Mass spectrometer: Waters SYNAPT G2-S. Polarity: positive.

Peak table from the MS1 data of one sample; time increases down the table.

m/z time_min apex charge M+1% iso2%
631.288 10.31 3.8e2 - - -
242.262 10.31 3.6e2 - - -
1005.698 10.40 5.1e2 - - -
121.124 10.40 5.0e2 - - -
95.107 10.40 4.5e2 - - -
109.123 10.40 4.4e2 - - -
359.125 10.40 3.9e2 - - -
664.259 10.40 3.4e2 - - -
1006.101 10.40 3.0e2 - - -
1046.340 10.43 4.8e2 - - -
1044.263 10.43 4.3e2 - - -
1006.181 10.43 3.1e2 - - -
1015.799 10.43 2.8e2 - - -
1049.296 10.45 4.4e2 - - -
495.342 10.45 4.1e2 - - -
243.141 10.45 3.7e2 - - -
649.347 10.45 3.1e2 - - -
501.676 10.46 5.3e2 - - -
1046.326 10.46 5.0e2 - - -
887.283 10.46 3.9e2 - - -
495.337 10.48 5.5e2 1 52 -
523.656 10.48 4.2e2 - - -
81.090 10.48 3.9e2 - - -
342.117 10.48 3.7e2 - - -
1064.262 10.48 3.2e2 - - -
471.343 10.48 3.0e2 - - -
591.295 10.48 2.6e2 - - -
523.691 10.48 4.7e2 - - -
615.272 10.48 4.7e2 - - -
111.139 10.48 4.5e2 - - -
566.299 10.48 3.3e2 - - -
1006.154 10.48 2.4e2 - - -
532.648 10.48 4.2e2 - - -
1004.184 10.48 3.5e2 - - -
634.286 10.48 3.3e2 - - -
411.042 10.52 4.3e2 - - -
343.253 10.52 2.4e2 - - -
869.274 10.52 4.9e2 - - -
1006.464 10.52 3.8e2 - - -
613.278 10.52 3.2e2 - - -
1006.103 10.52 2.5e2 - - -
1071.268 10.52 2.3e2 - - -
123.140 10.52 5.0e2 - - -
979.320 10.52 5.0e2 1 63 -
500.363 10.52 4.2e2 - - -
619.302 10.52 2.6e2 - - -
503.353 10.52 2.2e2 - - -
1005.395 10.53 3.6e2 1 71 -
1009.337 10.53 3.6e2 - - -
496.344 10.53 3.1e2 - - -
530.647 10.53 3.0e2 - - -
187.171 10.53 3.0e2 - - -
411.046 10.54 4.8e2 - - -
523.160 10.54 4.3e2 - - -
1044.292 10.54 4.3e2 - - -
1006.198 10.54 3.0e2 - - -
631.286 10.59 3.1e2 - - -
150.135 10.60 2.6e2 - - -
59.079 10.61 4.3e2 - - -
285.313 10.61 4.1e2 - - -
1004.243 10.61 3.7e2 - - -
117.136 10.61 2.3e2 - - -
443.311 10.61 2.3e2 - - -
501.679 10.61 3.9e2 2 69 -
1004.685 10.61 3.0e2 - - -
1056.265 10.62 3.6e2 2 69 -
1065.244 10.62 3.3e2 - - -
1053.257 10.62 3.2e2 - - -
371.344 10.63 2.5e2 - - -
517.705 10.65 3.2e2 - - -
613.284 10.65 2.6e2 - - -
1034.295 10.65 5.4e2 - - -
1045.781 10.65 4.6e2 - - -
411.671 10.65 3.6e2 - - -
633.290 10.65 3.3e2 - - -
1043.256 10.65 3.1e2 - - -
516.192 10.70 4.4e2 2 67 -
1023.809 10.70 3.3e2 - - -
540.631 10.70 2.8e2 - - -
523.157 10.70 2.5e2 - - -
596.330 10.70 2.5e2 - - -
563.271 10.70 2.5e2 - - -
1029.295 10.70 4.7e2 - - -
1071.263 10.70 2.4e2 - - -
386.584 10.70 2.4e2 - - -
1067.759 10.71 2.7e2 - - -
1059.272 10.74 3.4e2 - - -
1086.231 10.74 3.2e2 - - -
343.249 10.74 2.5e2 - - -
187.166 10.74 2.5e2 - - -
1059.769 10.76 3.1e2 - - -
394.331 10.78 3.5e2 - - -
140.025 10.78 3.3e2 - - -
1056.778 10.79 3.8e2 - - -
571.401 10.79 2.8e2 - - -
1067.264 10.79 2.5e2 - - -
1002.318 10.79 5.3e2 - - -
1008.342 10.79 4.0e2 - - -
187.169 10.79 3.1e2 - - -
279.256 10.79 3.0e2 - - -
385.259 10.80 2.7e2 - - -
254.271 10.80 4.7e2 - - -
1023.805 10.80 4.6e2 - - -
373.352 10.80 4.1e2 - - -
1009.330 10.80 3.8e2 - - -
493.684 10.80 3.4e2 - - -
229.109 10.80 2.5e2 - - -
409.305 10.82 3.7e2 - - -
262.154 10.82 3.1e2 - - -
381.269 10.82 2.6e2 - - -
171.172 10.83 2.6e2 - - -
545.259 10.85 3.5e2 - - -
540.630 10.88 3.3e2 - - -
517.711 10.90 3.3e2 - - -
394.326 10.90 2.3e2 - - -
524.670 10.90 3.0e2 - - -
522.667 10.90 2.7e2 - - -
314.273 10.90 2.4e2 - - -
1059.271 10.90 2.4e2 - - -
329.272 10.91 4.5e2 - - -
397.286 10.91 4.4e2 - - -
566.301 10.91 4.4e2 - - -
595.330 10.91 3.6e2 - - -
584.297 10.91 3.1e2 - - -
161.082 10.91 2.9e2 - - -
986.315 10.91 2.8e2 - - -
270.294 10.91 2.5e2 - - -
241.259 10.91 5.0e2 - - -
228.293 10.91 3.6e2 - - -
1071.269 10.91 3.4e2 - - -
582.272 10.91 2.5e2 - - -
1049.301 10.91 5.3e2 - - -
523.689 10.91 3.8e2 - - -
499.363 10.91 3.0e2 - - -
1034.296 10.91 2.3e2 - - -
495.341 10.92 2.5e2 - - -
927.362 10.92 2.5e2 - - -
288.279 10.93 4.0e2 - - -
515.178 10.93 3.9e2 - - -
135.140 10.93 3.5e2 - - -
1066.258 10.93 2.5e2 - - -
124.048 10.93 2.3e2 - - -
1045.277 10.93 5.4e2 2 87 -
1050.291 10.93 3.9e2 - - -
344.319 10.93 3.1e2 - - -
124.110 10.93 2.2e2 - - -
463.703 10.94 4.1e2 - - -
111.114 10.94 4.1e2 - - -
348.091 10.94 3.5e2 - - -
346.330 10.94 3.1e2 - - -
604.613 10.94 2.6e2 - - -
1002.293 10.94 2.3e2 - - -
97.123 10.94 2.3e2 - - -
516.193 10.95 4.1e2 - - -
1067.255 10.95 2.8e2 1 57 -
83.106 10.95 2.6e2 - - -
1043.259 10.95 2.6e2 - - -
496.356 10.95 2.4e2 - - -
770.114 10.96 5.3e2 - - -
411.040 10.96 2.4e2 - - -
327.255 10.96 2.3e2 - - -
149.083 10.96 5.4e2 - - -
1029.314 10.96 4.3e2 - - -
346.333 10.96 4.0e2 1 37 -
219.232 10.96 3.8e2 - - -
517.707 10.96 3.7e2 - - -
270.292 10.96 3.0e2 - - -
946.327 10.97 3.4e2 - - -
81.091 10.97 2.3e2 - - -
95.107 10.97 3.1e2 - - -
137.157 10.97 2.5e2 - - -
1059.269 10.97 2.3e2 - - -
285.312 10.98 4.5e2 - - -
978.319 11.01 5.0e2 - - -
499.362 11.01 3.6e2 - - -
337.128 11.01 3.4e2 - - -
1064.321 11.01 3.3e2 - - -
397.311 11.04 3.0e2 - - -
383.290 11.05 4.9e2 - - -
504.697 11.06 5.4e2 - - -
59.079 11.06 3.8e2 - - -
386.086 11.06 3.1e2 - - -
111.115 11.06 2.3e2 - - -
373.327 11.06 4.1e2 - - -
505.189 11.06 3.4e2 - - -
533.189 11.06 2.9e2 - - -
541.283 11.06 2.7e2 - - -
397.288 11.06 2.5e2 - - -
563.264 11.07 2.4e2 - - -
219.236 11.08 3.7e2 - - -
514.684 11.08 3.1e2 - - -
566.739 11.08 2.2e2 - - -
311.148 11.09 2.3e2 - - -
341.111 11.10 5.2e2 - - -
285.317 11.10 3.1e2 - - -
228.293 11.10 2.5e2 - - -
1050.285 11.11 4.3e2 - - -
517.707 11.11 3.8e2 - - -
330.277 11.11 3.1e2 - - -
1023.296 11.11 4.2e2 - - -
675.293 11.11 3.6e2 - - -
194.142 11.11 3.6e2 - - -
1070.272 11.11 3.5e2 - - -
329.270 11.11 4.2e2 - - -
1034.374 11.11 3.3e2 - - -
494.180 11.11 3.2e2 - - -
105.055 11.11 2.6e2 - - -
344.320 11.11 2.2e2 - - -
926.372 11.12 4.6e2 - - -
978.304 11.12 4.5e2 - - -
498.367 11.12 3.9e2 - - -
337.124 11.12 2.7e2 - - -
675.285 11.13 4.1e2 - - -
355.310 11.13 3.5e2 - - -
212.225 11.13 3.2e2 - - -
103.097 11.13 2.8e2 - - -
1046.273 11.13 2.6e2 - - -
1008.322 11.13 4.6e2 - - -
369.262 11.13 2.9e2 - - -
1092.250 11.13 2.6e2 - - -
124.046 11.13 2.6e2 - - -
496.353 11.13 2.3e2 - - -
327.257 11.13 3.6e2 - - -
522.655 11.13 3.2e2 - - -
262.154 11.13 2.9e2 - - -
381.272 11.13 2.9e2 - - -
124.111 11.13 2.6e2 - - -
600.298 11.13 2.6e2 - - -
308.228 11.13 2.3e2 - - -
175.157 11.14 4.9e2 - - -
355.173 11.14 3.4e2 - - -
1029.300 11.14 3.3e2 - - -
183.137 11.14 2.5e2 - - -
790.561 11.14 2.2e2 - - -
386.082 11.14 4.0e2 - - -
1044.273 11.14 2.5e2 - - -
230.272 11.14 2.9e2 - - -
533.188 11.14 2.8e2 - - -
300.311 11.14 2.7e2 - - -
344.606 11.15 4.7e2 - - -
103.097 11.15 3.8e2 - - -
514.172 11.16 4.8e2 - - -
1056.264 11.16 3.3e2 1 52 -
978.323 11.16 2.6e2 - - -
1045.773 11.16 2.3e2 - - -
925.379 11.16 5.1e2 - - -
373.322 11.16 4.0e2 - - -
187.168 11.16 3.0e2 - - -
345.269 11.17 3.0e2 - - -
95.107 11.17 2.2e2 - - -
1071.280 11.17 2.2e2 - - -
675.292 11.18 5.5e2 - - -
1034.366 11.18 3.7e2 - - -
346.333 11.18 3.4e2 - - -
524.665 11.18 3.4e2 - - -
499.355 11.18 3.0e2 - - -
514.676 11.24 3.8e2 - - -
228.292 11.25 3.5e2 - - -
1029.309 11.25 3.3e2 - - -
159.080 11.25 4.2e2 - - -
1023.789 11.25 2.5e2 - - -
463.206 11.26 5.2e2 - - -
688.163 11.26 4.8e2 - - -
238.250 11.27 4.6e2 - - -
283.285 11.27 2.2e2 - - -
628.281 11.27 4.1e2 - - -
348.090 11.27 3.0e2 - - -
319.247 11.27 2.7e2 - - -
604.613 11.28 3.8e2 - - -
359.261 11.28 3.2e2 - - -
1043.281 11.28 3.6e2 - - -
1086.229 11.28 3.0e2 - - -
1070.276 11.29 3.1e2 - - -
1067.257 11.29 2.9e2 - - -
510.701 11.29 2.6e2 - - -
499.363 11.29 2.4e2 - - -
1024.299 11.29 2.3e2 - - -
337.128 11.29 3.8e2 - - -
675.286 11.29 3.7e2 - - -
329.269 11.29 3.4e2 - - -
1070.257 11.29 5.5e2 - - -
133.087 11.29 3.0e2 - - -
427.308 11.29 2.9e2 - - -
385.315 11.29 2.2e2 - - -
463.210 11.30 5.1e2 - - -
595.329 11.30 3.9e2 - - -
1087.234 11.30 2.9e2 - - -
946.330 11.30 2.3e2 - - -
345.106 11.30 2.6e2 - - -
770.118 11.30 4.4e2 - - -
279.254 11.30 3.9e2 - - -
1045.779 11.30 2.7e2 - - -
139.147 11.30 2.5e2 - - -
105.056 11.30 2.2e2 - - -
427.315 11.31 3.4e2 - - -
495.338 11.31 3.2e2 - - -
524.672 11.31 2.9e2 - - -
332.354 11.31 2.8e2 - - -
617.311 11.31 2.6e2 - - -
675.295 11.31 3.6e2 - - -
514.683 11.31 2.6e2 - - -
627.775 11.32 3.5e2 - - -
600.302 11.32 2.9e2 - - -
1064.324 11.32 2.5e2 - - -
149.082 11.32 3.1e2 - - -
124.110 11.32 2.9e2 - - -
946.345 11.33 3.5e2 - - -
1023.294 11.33 3.2e2 2 75 -
285.357 11.33 2.5e2 - - -
1030.316 11.33 2.3e2 - - -
599.300 11.33 5.1e2 - - -
344.320 11.33 2.7e2 - - -
95.107 11.34 2.4e2 - - -
285.310 11.34 4.0e2 - - -
399.290 11.34 2.4e2 - - -
628.278 11.34 2.4e2 - - -
372.355 11.34 4.5e2 - - -
1050.286 11.34 3.5e2 - - -
410.303 11.34 2.9e2 - - -
369.262 11.34 2.5e2 - - -
594.774 11.34 2.5e2 - - -
192.183 11.34 2.4e2 - - -
1002.304 11.37 3.4e2 - - -
427.309 11.37 3.6e2 - - -
346.330 11.38 2.8e2 - - -
766.656 11.39 2.8e2 - - -
605.554 11.39 2.5e2 - - -
1031.333 11.39 2.5e2 - - -
514.679 11.39 3.9e2 - - -
427.319 11.39 3.2e2 - - -
517.712 11.39 3.1e2 - - -
431.148 11.39 2.6e2 - - -
498.359 11.39 5.0e2 - - -
310.257 11.39 2.3e2 - - -
415.172 11.40 4.0e2 - - -
241.260 11.40 3.6e2 - - -
396.299 11.40 3.5e2 - - -
279.257 11.40 3.0e2 - - -
371.182 11.40 2.2e2 - - -
522.661 11.40 3.4e2 - - -
411.044 11.40 2.9e2 - - -
630.627 11.40 2.8e2 - - -
283.285 11.40 2.8e2 - - -
401.305 11.40 2.2e2 - - -
1042.278 11.41 4.8e2 - - -
228.292 11.41 3.8e2 - - -
443.322 11.41 2.3e2 - - -
1064.263 11.42 3.7e2 - - -
515.695 11.42 3.4e2 - - -
244.253 11.42 4.6e2 - - -
1008.336 11.42 4.4e2 - - -
605.556 11.42 4.0e2 - - -
350.272 11.42 3.3e2 - - -
1002.320 11.42 3.1e2 - - -
284.356 11.43 4.9e2 - - -
1050.298 11.43 3.4e2 - - -
627.775 11.43 3.3e2 2 97 -
285.313 11.44 5.5e2 - - -
627.784 11.44 4.0e2 2 81 -
105.055 11.44 3.6e2 - - -
489.679 11.44 3.4e2 - - -
1064.238 11.44 3.3e2 - - -
504.689 11.44 4.3e2 - - -
187.168 11.44 3.3e2 - - -
171.173 11.47 3.8e2 - - -
427.308 11.47 2.7e2 - - -
1030.326 11.48 3.8e2 - - -
149.083 11.48 3.2e2 - - -
308.232 11.48 3.1e2 - - -
355.172 11.48 2.4e2 - - -
630.624 11.48 3.4e2 - - -
429.050 11.48 3.2e2 - - -
1029.312 11.48 2.4e2 - - -
514.181 11.49 4.6e2 - - -
595.326 11.49 2.8e2 - - -
435.271 11.49 2.7e2 - - -
258.301 11.49 2.7e2 - - -
381.270 11.50 4.6e2 - - -
483.193 11.50 2.9e2 - - -
1030.333 11.50 4.4e2 - - -
577.314 11.50 3.6e2 - - -
330.340 11.50 3.5e2 - - -
1064.320 11.50 2.7e2 - - -
1042.334 11.50 4.3e2 - - -
675.296 11.50 2.2e2 - - -
770.122 11.51 5.0e2 - - -
337.125 11.51 4.4e2 - - -
297.266 11.51 4.3e2 - - -
161.086 11.51 3.5e2 - - -
499.356 11.51 2.9e2 - - -
782.650 11.51 4.2e2 - - -
59.079 11.51 4.1e2 - - -
1064.257 11.51 3.9e2 - - -
461.341 11.51 3.6e2 - - -
516.197 11.51 2.5e2 - - -
769.111 11.54 2.5e2 - - -
330.269 11.54 2.4e2 - - -
187.171 11.54 2.2e2 - - -
339.182 11.54 2.9e2 - - -
1029.314 11.54 2.9e2 - - -
